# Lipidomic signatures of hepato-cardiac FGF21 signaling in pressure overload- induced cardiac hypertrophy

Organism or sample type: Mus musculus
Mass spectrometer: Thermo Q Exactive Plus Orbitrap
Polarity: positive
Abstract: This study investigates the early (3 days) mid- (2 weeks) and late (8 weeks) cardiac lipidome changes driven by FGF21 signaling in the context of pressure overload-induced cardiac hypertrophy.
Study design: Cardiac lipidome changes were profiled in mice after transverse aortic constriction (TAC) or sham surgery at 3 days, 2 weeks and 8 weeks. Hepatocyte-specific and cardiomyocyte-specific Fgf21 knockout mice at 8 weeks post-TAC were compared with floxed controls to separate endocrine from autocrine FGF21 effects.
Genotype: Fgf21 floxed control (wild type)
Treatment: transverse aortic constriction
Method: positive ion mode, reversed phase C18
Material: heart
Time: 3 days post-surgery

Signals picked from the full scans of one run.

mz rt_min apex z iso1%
1120.0086 16.94 1.3e5 1 71
236.1644 16.94 7.8e4 - -
1078.9738 16.96 4.0e5 1 66
1008.8958 16.97 1.5e6 1 71
1050.9432 16.97 4.8e5 1 76
1092.9894 16.97 2.9e5 1 76
920.8648 16.98 1.4e6 1 65
998.9116 16.98 8.2e5 - -
951.8360 16.98 1.7e5 1 66
916.8700 17.01 1.6e6 1 62
890.8542 17.01 1.4e6 1 60
864.8386 17.01 1.4e6 - -
942.8858 17.01 8.2e5 1 71
932.9013 17.01 5.3e5 1 63
958.9171 17.01 4.9e5 1 75
894.8493 17.01 4.2e5 1 60
974.9474 17.01 2.4e5 - -
1027.9824 17.01 1.4e5 - -
617.5869 17.03 2.6e5 - -
992.9007 17.06 8.8e5 1 71
1062.9774 17.06 1.4e5 - -
966.8854 17.08 7.5e5 1 62
1036.9625 17.08 1.8e5 1 64
625.6444 17.08 7.1e4 - -
1012.9268 17.10 1.6e6 1 75
1044.9893 17.10 1.5e6 1 74
1054.9741 17.10 4.8e5 1 81
965.8513 17.10 4.5e5 1 81
1083.0053 17.10 3.3e5 1 76
1097.0207 17.10 2.8e5 1 79
1024.9264 17.10 1.2e5 - -
976.9276 17.11 1.4e6 1 66
908.8647 17.11 1.2e6 1 62
1018.9740 17.11 8.9e5 1 72
986.8895 17.11 4.8e5 1 67
834.8280 17.11 2.4e5 1 58
992.9587 17.11 2.4e5 1 69
1020.9309 17.11 1.6e5 1 72
1056.9893 17.14 1.5e6 1 80
1071.0052 17.14 1.4e6 1 77
